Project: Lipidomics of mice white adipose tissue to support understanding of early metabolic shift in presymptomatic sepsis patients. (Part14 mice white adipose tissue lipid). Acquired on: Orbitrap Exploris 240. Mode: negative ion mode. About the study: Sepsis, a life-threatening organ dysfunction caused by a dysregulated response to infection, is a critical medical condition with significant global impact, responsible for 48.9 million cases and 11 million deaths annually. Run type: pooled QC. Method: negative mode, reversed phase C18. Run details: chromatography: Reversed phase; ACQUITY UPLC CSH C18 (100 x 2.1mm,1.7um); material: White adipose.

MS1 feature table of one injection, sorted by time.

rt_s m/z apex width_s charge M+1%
773 207.837 4.0e5 24 - -
773 205.840 3.7e5 24 - -
773 215.868 3.3e5 24 - -
780 1055.091 4.5e5 7 1 83
780 1138.064 3.8e5 16 1 87
781 1110.118 2.2e6 9 1 87
781 1152.021 8.4e5 7 1 73
781 1162.051 1.2e6 7 1 74
781 1160.052 8.9e5 6 1 98
781 1150.023 5.2e5 7 1 106
781 1037.195 4.4e5 7 1 97
781 1126.170 3.2e5 8 1 95
781 1058.091 3.2e5 7 1 79
781 1136.066 2.9e5 15 1 96
783 1001.171 2.8e6 8 - -
783 1089.154 7.3e5 4 - -
783 1059.223 3.6e5 24 - -
783 1063.137 1.7e6 7 1 70
783 1090.153 8.8e5 5 1 57
783 1170.082 3.6e5 10 1 112
784 803.105 2.3e6 7 1 79
784 1061.139 1.3e6 6 1 100
784 1084.185 5.5e5 4 - -
785 1139.153 2.8e6 8 1 108
785 752.340 1.3e6 6 1 42
785 311.169 4.9e5 13 - -
785 1017.196 4.7e5 8 1 39
785 1130.263 4.1e5 5 1 97
785 921.150 3.5e5 6 - -
785 762.370 8.7e5 5 1 41
785 249.978 6.8e5 6 - -
785 756.336 4.2e5 5 1 40
786 1099.197 7.6e5 4 - -
786 235.926 6.7e5 7 - -
786 1191.098 6.0e5 4 1 111
786 951.231 5.0e5 6 1 64
786 1233.203 4.8e5 6 1 77
786 753.474 4.5e5 5 1 62
786 680.515 3.0e5 5 - -
787 1229.204 1.2e6 5 1 106
787 681.512 1.1e6 6 1 38
787 325.184 7.3e5 16 1 21
787 242.943 7.0e5 91 - -
787 1218.138 4.5e5 4 - -
787 772.397 3.7e5 4 - -
787 1026.245 3.2e5 5 1 88
787 1236.144 2.6e6 6 1 102
787 1235.144 2.0e6 6 - -
787 1146.093 1.1e6 11 1 110
787 1180.190 1.0e6 5 1 38
787 1224.184 1.0e6 5 1 63
787 683.172 9.6e5 4 - -
787 1121.207 8.2e5 5 1 38
787 1219.133 5.7e5 4 - -
787 1152.188 4.7e5 9 - -
787 371.066 3.4e5 4 1 25
787 1349.136 3.4e5 5 1 105
788 1221.189 1.1e6 6 - -
788 684.173 8.0e5 3 1 66
788 1289.170 6.2e5 5 1 120
788 744.139 4.0e5 5 - -
788 1212.159 3.8e5 3 - -
788 1281.151 3.3e5 5 1 125
788 1285.149 3.0e5 3 - -
788 1045.174 2.8e5 3 - -
788 1055.044 3.2e5 3 - -
789 339.200 4.5e5 6 - -
790 1240.143 1.2e6 8 - -
790 1125.269 2.6e6 5 1 83
790 878.214 1.8e6 3 1 66
790 877.213 1.6e6 5 - -
790 803.195 1.4e6 5 - -
790 299.044 1.3e6 5 - -
790 1216.104 1.1e6 6 - -
790 1133.249 9.5e5 6 - -
790 227.493 9.0e5 6 - -
790 1043.179 8.6e5 8 - -
790 274.822 8.4e5 5 - -
790 729.177 6.3e5 6 - -
791 982.117 2.2e6 5 1 64
791 298.047 2.1e6 4 - -
791 203.074 1.9e6 4 - -
791 804.197 1.3e6 3 1 46
791 201.071 1.3e6 5 - -
791 1218.105 1.2e6 5 1 57
791 1097.208 1.1e6 5 - -
791 1145.092 1.1e6 9 - -
791 874.513 9.9e5 5 - -
791 275.073 9.6e5 5 - -
791 275.322 9.6e5 3 - -
791 891.177 7.3e5 10 - -
791 288.936 6.2e5 8 - -
791 274.814 5.3e5 3 - -
792 937.110 2.7e6 6 1 65
792 812.541 2.0e6 4 1 48
792 1143.157 1.4e6 8 1 84
792 892.176 6.9e5 9 - -
792 953.121 2.4e6 7 1 85
792 981.117 1.8e6 6 - -
792 921.149 1.3e6 4 1 77
